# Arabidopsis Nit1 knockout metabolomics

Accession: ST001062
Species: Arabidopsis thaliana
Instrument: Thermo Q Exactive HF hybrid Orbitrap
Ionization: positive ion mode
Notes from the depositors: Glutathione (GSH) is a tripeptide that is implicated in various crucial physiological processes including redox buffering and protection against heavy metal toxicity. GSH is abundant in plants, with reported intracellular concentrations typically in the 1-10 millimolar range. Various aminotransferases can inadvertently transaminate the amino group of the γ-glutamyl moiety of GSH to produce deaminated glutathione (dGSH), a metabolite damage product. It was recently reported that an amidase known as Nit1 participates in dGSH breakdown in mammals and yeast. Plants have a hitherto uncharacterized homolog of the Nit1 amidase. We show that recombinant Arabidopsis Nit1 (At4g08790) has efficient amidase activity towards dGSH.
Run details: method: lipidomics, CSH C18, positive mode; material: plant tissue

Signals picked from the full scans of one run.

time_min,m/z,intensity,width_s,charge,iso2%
4.39,949.5875,1.8e6,2,1,-
4.39,759.5032,1.4e6,3,-,-
4.39,702.5522,1.1e6,2,1,-
4.39,857.5164,1.1e6,5,1,-
4.39,799.5261,9.2e5,5,-,-
4.39,601.4842,9.2e5,2,-,-
4.39,925.5330,8.5e5,3,1,68
4.39,854.6274,8.4e5,2,1,-
4.39,702.5045,7.3e5,5,1,-
4.39,427.3786,6.2e5,2,-,-
4.39,721.5867,5.6e5,2,-,-
4.39,182.6315,5.6e5,2,-,-
4.40,785.5184,2.8e6,3,1,-
4.40,935.5714,2.4e6,3,1,22
4.40,771.5025,1.2e6,3,1,-
4.40,366.2643,1.0e6,11,-,-
4.40,906.6210,7.3e5,3,-,-
4.42,324.2173,3.8e6,9,1,-
4.42,905.5802,1.8e6,3,1,12
4.42,301.1412,1.4e6,6,-,-
4.42,911.5718,1.4e6,3,-,-
4.42,436.3426,1.1e6,9,-,-
4.42,300.1449,9.0e5,12,-,-
4.42,601.5192,7.8e5,6,-,-
4.42,878.5768,7.8e5,6,-,-
4.42,716.2304,7.3e5,2,1,42
4.42,200.0740,6.7e5,12,-,-
4.43,782.4970,1.7e6,3,1,13
4.44,214.0804,1.1e6,4,-,-
4.45,159.0305,7.9e5,12,-,-
4.45,700.4926,4.0e6,3,1,-
4.45,693.4478,5.7e5,5,1,-
4.46,762.5544,2.4e6,3,1,-
4.46,770.5796,1.7e6,3,1,13
4.46,563.4680,1.3e6,3,1,-
4.46,156.1133,8.0e5,11,-,-
4.46,719.4627,7.2e5,4,1,-
4.47,750.5303,1.8e6,3,1,-
4.47,561.4877,1.4e6,3,1,8
4.47,767.5078,6.4e5,2,1,-
4.47,531.4085,1.9e6,3,1,-
4.47,547.4727,6.9e5,3,1,-
4.47,697.4816,6.0e5,5,-,-
4.48,205.0862,5.2e6,15,-,-
4.48,726.5074,1.8e6,4,1,-
4.48,236.1679,1.7e6,13,-,-
4.48,395.3313,7.3e5,3,1,-
4.48,816.6510,7.3e5,5,-,-
4.48,912.5748,6.9e5,4,1,-
4.48,599.5043,6.6e5,8,1,-
4.48,350.2546,5.9e5,10,-,-
4.48,607.4345,5.6e5,2,1,-
4.48,242.1209,5.5e5,10,-,-
4.49,630.5104,1.0e6,3,1,-
4.49,216.0950,9.0e5,13,-,-
4.50,214.1018,1.1e6,4,-,-
4.50,236.0742,8.7e5,13,-,-
4.50,424.7939,2.8e6,3,2,-
4.50,872.6025,2.5e6,3,1,14
4.50,970.6480,1.3e6,3,1,17
4.50,698.5015,1.1e6,3,1,-
4.50,543.4930,1.0e6,4,1,-
4.50,159.0112,5.7e5,14,-,-
4.51,769.5001,5.1e6,3,1,-
4.51,397.3471,3.1e6,3,1,-
4.51,786.5044,2.2e6,3,1,15
4.51,812.5814,1.9e6,4,1,11
4.51,199.1888,1.8e6,16,-,-
4.51,163.1330,1.7e6,15,-,-
4.51,591.4991,1.5e6,3,-,-
4.51,906.6171,1.5e6,3,1,19
4.51,612.5356,8.6e5,5,1,-
4.51,881.5234,8.3e5,2,1,-
4.51,686.1843,8.2e5,4,-,-
4.51,191.1327,6.1e5,3,-,-
4.52,406.7941,8.3e5,3,2,-
4.52,806.5781,7.8e5,3,-,-
4.52,734.5804,6.2e5,3,1,-
4.52,444.4205,2.5e6,3,1,-
4.52,429.3732,1.6e6,4,1,-
4.52,409.3834,1.4e6,3,1,-
4.52,214.0778,1.2e6,13,-,-
4.52,219.0478,6.4e5,13,-,-
4.52,426.4100,6.1e5,3,1,-
4.53,403.7706,1.3e6,5,2,-
4.53,131.1625,1.3e6,7,-,-
4.53,445.3681,1.0e6,3,1,-
4.54,878.5773,4.2e6,3,1,-
4.54,784.5555,2.7e6,3,1,11
4.54,861.5504,2.2e6,3,-,-
4.54,806.5341,1.4e6,4,1,-
4.54,747.6050,8.5e5,4,-,-
4.54,774.5638,7.6e5,2,-,-
4.54,938.5939,6.7e5,3,-,-
4.54,616.4948,6.2e5,1,-,-
4.54,701.4952,5.7e5,3,-,-
4.55,688.4918,5.0e6,5,1,11
4.55,563.4678,3.5e6,2,1,-
4.55,337.2739,2.7e6,3,1,-
4.55,309.2426,1.9e6,3,-,-
4.55,192.1371,1.4e6,3,-,-
4.55,572.4772,1.3e6,3,-,-
4.55,192.1424,7.9e5,3,-,-
4.55,192.3881,6.7e5,2,-,-
4.57,571.4719,3.0e6,3,-,-
4.57,311.2586,1.4e6,3,-,-
4.57,756.1641,1.4e6,3,-,-
4.59,125.0000,1.8e6,2,-,-
4.60,573.4882,4.6e6,3,1,-
4.60,184.0736,3.9e6,5,-,-
4.60,233.1536,3.8e6,3,-,-
4.60,233.1608,2.4e6,2,-,-
4.60,233.4045,2.1e6,2,-,-
4.60,196.1460,1.6e6,4,-,-
4.60,233.4112,1.3e6,2,-,-
4.60,215.0879,6.5e5,8,-,-
4.62,937.5866,3.8e6,2,1,-
4.62,786.5326,3.2e6,4,1,-
4.62,304.2140,1.5e6,2,-,-
4.62,589.5198,8.9e5,1,-,-
4.63,804.5533,3.8e6,3,1,-
4.63,782.9757,1.4e6,3,-,-
4.63,891.5638,1.2e6,4,-,-
4.63,689.4968,9.5e5,4,-,-
4.64,826.5959,5.6e6,3,1,19
4.64,413.8017,3.5e6,3,2,-
4.64,806.5316,3.4e6,3,1,29
4.64,570.5103,3.4e6,3,1,-
4.64,963.6042,2.2e6,3,1,-
4.64,618.5159,2.1e6,3,-,-
4.64,750.5654,1.6e6,3,-,-
4.64,403.7708,9.6e5,3,-,-
4.64,726.5075,8.9e5,2,-,-
4.64,840.6141,7.0e5,2,-,-
4.66,777.5526,2.3e6,3,1,-
4.66,198.8977,2.2e6,3,-,-
4.66,339.2904,1.3e6,3,-,-
4.66,304.2071,1.1e6,4,-,-
4.66,153.8720,6.7e5,3,-,-
4.66,198.6470,4.6e6,3,2,-
4.66,198.8917,3.8e6,3,-,-
4.66,137.3694,1.8e6,3,-,-
4.66,137.3727,1.1e6,3,-,-
4.66,864.6569,9.7e5,3,-,-
4.67,184.6290,9.6e5,3,-,-
4.67,781.5596,8.0e5,6,-,-
4.68,821.5893,2.9e6,4,-,-
4.68,677.6027,1.0e6,3,-,-
4.68,184.6339,7.2e5,3,-,-
4.68,137.6205,5.6e5,2,-,-
4.68,743.4854,1.9e6,2,1,-
4.68,815.5072,9.2e5,3,-,-
4.68,179.1387,9.0e5,3,-,-
4.68,429.3733,8.9e5,5,-,-
4.68,186.1353,8.0e5,3,-,-
4.68,767.5655,7.1e5,2,-,-
4.68,536.5057,5.6e5,2,-,-
4.69,216.0952,8.2e5,4,-,-
4.69,601.5203,7.8e5,2,-,-
4.69,790.5599,5.8e5,3,-,-
4.69,426.8092,5.6e5,2,-,-
4.71,736.4909,2.1e6,4,1,-
4.71,769.4983,1.0e6,8,-,-
4.71,864.6199,9.2e5,2,1,-
4.71,681.4733,8.6e5,2,1,-
4.71,696.6169,6.2e5,5,-,-
4.71,874.6397,6.0e5,1,-,-
4.72,178.6236,4.9e6,3,-,-
4.72,573.4879,3.7e6,3,1,-
4.72,178.6287,3.2e6,3,-,-
4.72,178.8744,2.2e6,3,-,-
4.72,178.8794,1.4e6,3,-,-
4.72,769.5597,1.1e6,4,-,-
4.72,191.1327,5.9e5,3,-,-
4.73,801.6124,6.5e5,2,-,-
4.74,526.4325,8.2e5,3,-,-
4.74,634.5206,6.3e5,2,-,-
4.75,185.1275,4.0e6,3,-,-
4.75,599.5034,2.0e6,3,1,-
4.75,185.3783,1.9e6,3,-,-
4.75,478.4628,5.7e5,2,-,-
4.75,984.6639,5.6e6,3,1,20
4.75,569.4361,3.2e6,3,1,-
4.75,754.5391,2.9e6,3,1,-
4.75,185.1328,2.8e6,3,-,-
4.75,854.5758,2.0e6,3,1,-
4.75,185.3835,1.2e6,3,-,-
4.75,907.5597,1.1e6,3,1,-
4.75,759.5641,7.3e5,3,-,-
4.76,706.5385,1.3e6,3,1,-
4.76,837.5500,8.5e5,4,-,-
4.76,860.6030,7.2e5,2,1,-
4.76,233.1124,6.3e5,2,-,-
4.77,214.1013,1.2e6,9,-,-
4.77,578.5238,9.9e5,2,-,-
4.78,641.5148,1.6e6,2,1,-
4.78,989.6183,1.1e6,4,1,-
4.78,206.0897,8.3e5,12,-,-
4.79,762.5046,3.9e6,4,1,-
4.79,903.5648,2.7e6,3,1,25
4.79,760.5950,2.3e6,3,1,14
4.79,923.5157,1.9e6,3,-,-
4.79,236.1680,1.5e6,12,-,-
4.79,838.5572,1.5e6,2,1,16
4.79,704.5200,1.1e6,6,1,-
4.79,300.1451,9.8e5,12,-,-
4.79,887.5717,9.4e5,3,1,-
4.79,937.5881,7.7e5,4,1,30
4.79,761.5179,6.6e5,6,-,-
4.80,909.5397,1.9e6,3,1,31
4.80,924.5187,1.8e6,3,1,14
4.80,799.5342,1.6e6,4,1,22
4.80,712.4927,5.8e5,6,1,-
4.80,324.2174,3.7e6,10,1,-
4.80,156.1134,8.9e5,11,-,-
4.81,436.3427,1.1e6,10,-,-
4.81,187.0619,8.0e5,11,-,-
4.81,603.5002,7.5e5,3,-,-
4.81,797.5200,6.3e5,4,1,-
4.81,892.6078,6.0e5,3,-,-
4.82,722.5558,3.0e6,3,1,14
4.82,773.5186,2.0e6,3,1,23
4.82,691.5116,1.6e6,7,1,-
4.82,366.2644,1.2e6,11,-,-
4.82,494.5669,1.0e6,3,1,-
4.82,603.5358,9.4e5,3,1,-
4.82,395.3679,9.2e5,4,1,-
4.82,880.5928,6.2e5,2,1,-
4.82,905.5080,4.8e6,3,1,38
4.82,864.5886,2.6e6,3,1,22
4.82,478.3899,7.6e5,4,1,-
4.82,724.4902,6.2e5,3,1,-
4.83,199.1889,1.7e6,21,-,-
4.83,301.1412,1.3e6,9,1,-
4.84,411.3627,3.9e6,3,1,4
4.84,749.5182,1.6e6,3,1,-
4.84,883.5380,7.1e5,3,1,-
4.85,744.5624,2.4e6,3,1,13
4.85,919.5596,1.0e6,12,-,-
4.85,242.1210,5.6e5,12,-,-
4.85,280.1628,5.6e6,19,-,-
4.85,723.5187,5.3e6,3,1,12
4.85,745.5006,3.9e6,4,1,-
4.85,913.5881,1.9e6,4,1,13
4.85,908.6322,1.8e6,4,1,18
4.86,792.5546,2.6e6,4,1,-
4.86,192.6392,8.8e5,3,-,-
4.86,696.6178,6.6e5,7,1,-
4.87,766.5391,3.4e6,3,1,-
4.87,214.0804,1.2e6,10,-,-
4.87,214.1022,1.2e6,7,-,-
4.87,160.0231,6.1e5,6,-,-
4.88,425.8020,2.5e6,4,2,-
4.88,613.2667,3.6e6,3,1,7
4.88,368.2352,1.1e6,3,1,-
4.88,424.2978,1.1e6,3,1,-
4.88,695.6141,1.0e6,7,-,-
4.88,416.3652,8.3e5,3,1,-
4.88,869.5439,6.1e5,3,-,-
4.89,554.5153,5.5e6,3,1,12
4.89,891.5644,3.9e6,5,1,19
4.89,604.4951,1.8e6,3,1,-
4.89,183.1354,7.2e5,6,-,-
4.89,281.1655,6.7e5,11,-,-
4.89,818.5676,6.0e5,3,1,-
4.89,861.5802,5.7e5,3,1,-
4.90,880.5928,5.2e6,3,1,13
4.90,863.5655,2.2e6,3,1,18
4.90,786.5741,1.8e6,3,1,13
4.90,765.6192,1.5e6,3,-,-
4.90,885.5484,1.2e6,3,1,-
4.90,800.6566,9.4e5,4,1,-
4.90,817.6547,7.1e5,8,-,-
4.90,350.2548,5.5e5,12,-,-
4.91,429.3734,1.3e6,6,1,-
4.91,214.0778,1.2e6,15,-,-
4.91,200.0741,5.8e5,11,-,-
4.92,205.0863,5.3e6,18,-,-
4.92,404.7786,3.4e6,5,2,-
4.92,794.5919,2.8e6,3,1,-
4.92,784.5495,1.5e6,3,1,-
4.92,816.6513,1.4e6,8,-,-
4.92,813.5502,1.1e6,2,1,-
4.92,836.6317,6.7e5,2,-,-
4.93,808.5945,5.0e6,2,1,22
4.93,747.6089,4.2e6,7,1,27
4.93,808.5499,3.3e6,4,1,15
4.93,903.5639,2.0e6,2,1,20
4.93,728.5247,1.7e6,4,-,-
4.93,572.5257,1.1e6,2,1,-
4.93,775.5342,9.7e5,2,1,-
4.93,972.6639,9.7e5,2,1,-
4.93,740.5215,7.0e5,2,-,-
4.93,629.5153,6.8e5,2,-,-
4.93,159.0113,6.3e5,12,-,-
4.93,466.5352,2.5e6,3,1,-
4.94,563.5043,1.5e6,4,1,-
4.94,770.0612,1.5e6,3,-,-
4.95,734.7364,8.4e5,2,-,-
4.96,184.0736,3.6e6,4,-,-
4.96,741.3945,1.5e6,3,-,-
4.96,125.0000,1.1e6,3,-,-
4.97,190.1459,1.9e6,3,-,-
4.97,759.9450,1.2e6,3,-,-
4.97,759.1805,7.4e5,2,-,-
4.98,311.2586,1.7e6,3,-,-
4.98,575.5045,4.5e6,4,1,-
4.99,233.6577,1.2e6,4,-,-
4.99,594.5174,9.9e5,3,-,-
4.99,233.6644,6.3e5,4,-,-
5.01,718.5913,3.8e6,5,1,-
5.01,314.2774,1.9e6,6,-,-
5.01,782.5669,1.9e6,3,1,-
5.01,339.2899,1.8e6,2,-,-
5.01,309.2430,1.4e6,2,-,-
5.01,765.6193,9.4e5,2,-,-
5.01,191.1070,7.4e5,2,-,-
5.01,613.4836,7.2e5,3,-,-
5.01,263.2373,7.1e5,3,-,-
5.02,573.4886,4.2e6,4,1,-
5.02,924.5201,1.9e6,2,-,-
5.02,747.6086,1.7e6,2,1,20
5.02,131.1626,1.6e6,30,-,-
5.02,383.3680,1.2e6,3,-,-
5.02,900.6341,1.2e6,2,1,-
5.02,608.5261,1.0e6,2,-,-
5.03,808.5480,5.6e6,3,1,-
5.03,335.2585,5.5e6,4,1,-
5.03,536.1661,3.7e6,3,1,38
5.03,196.1488,3.6e6,4,2,-
5.03,196.3937,2.8e6,4,-,-
5.03,196.3996,1.7e6,4,-,-
5.03,800.6560,1.5e6,2,1,-
5.03,923.5191,1.5e6,3,-,-
5.03,940.5164,1.1e6,2,1,-
5.03,937.5695,9.7e5,2,1,-
5.03,304.2136,9.2e5,3,-,-
5.03,261.2217,7.8e5,4,-,-
5.03,192.6413,2.1e6,4,2,-
5.03,192.6469,1.3e6,4,-,-
5.03,753.5526,1.2e6,4,-,-
5.03,192.8921,1.0e6,4,-,-
5.03,405.2801,6.8e5,3,-,-
5.03,192.8975,6.0e5,4,-,-
5.05,233.1123,5.9e5,7,-,-
5.06,960.6630,4.4e6,4,1,24
5.06,691.5114,2.3e6,6,1,-
5.06,214.0995,1.0e6,8,-,-
5.06,720.5553,8.6e5,3,-,-
5.06,791.5078,7.8e5,4,-,-
5.07,824.6264,4.5e6,3,-,-
5.07,909.5386,3.9e6,2,1,46
5.07,760.2025,3.5e6,4,1,54
5.07,599.5042,3.3e6,3,1,15
5.07,444.4207,2.5e6,2,1,-
5.07,754.5386,2.0e6,4,1,-
5.07,199.1449,1.8e6,3,-,-
5.07,603.5354,1.8e6,2,1,-
5.07,903.5644,1.6e6,2,-,-
5.07,804.5584,1.5e6,3,-,-
5.07,840.6138,1.5e6,2,1,-
5.07,792.5752,1.4e6,3,1,21
5.07,965.6185,1.2e6,5,-,-
5.07,199.1508,1.2e6,4,-,-
5.07,714.5081,1.0e6,8,-,-
5.07,199.3958,9.6e5,3,-,-
5.07,778.5424,9.0e5,4,-,-
5.07,907.5188,8.5e5,3,1,-
5.07,779.5681,7.8e5,3,-,-
5.07,199.4015,6.2e5,3,-,-
5.07,304.2066,5.7e5,4,-,-
5.07,615.2458,1.3e6,2,1,-
5.07,300.1450,9.2e5,7,-,-
5.07,395.3678,6.0e5,3,-,-
5.07,427.3940,5.8e5,2,-,-
5.08,214.1019,1.1e6,11,-,-
5.08,216.0954,9.6e5,9,-,-
5.08,823.6054,8.2e5,5,-,-
5.08,156.1134,8.1e5,7,-,-
5.09,324.2174,3.1e6,7,1,-
5.09,301.1411,9.3e5,5,-,-
5.09,436.3425,8.8e5,4,-,-
5.09,905.5068,6.2e5,3,-,-
5.09,187.0619,5.9e5,6,-,-
5.09,825.6300,2.3e6,4,1,-
5.09,339.2900,1.6e6,4,1,-
5.09,236.1679,1.5e6,7,-,-
5.09,966.6217,6.9e5,5,-,-
5.09,906.5096,6.4e5,3,-,-
5.09,478.3899,5.6e5,5,-,-
5.10,817.5228,1.0e6,4,-,-
5.11,429.3733,1.2e6,4,1,-
5.11,924.2706,1.1e6,3,1,82
5.11,872.6393,9.3e5,2,-,-
5.11,586.4390,8.7e5,2,-,-
5.11,827.6002,7.5e5,5,-,-
5.14,179.6291,5.7e5,3,-,-
5.14,575.5040,4.6e6,4,1,9
5.14,179.1326,3.9e6,4,-,-
5.14,179.3782,2.5e6,4,-,-
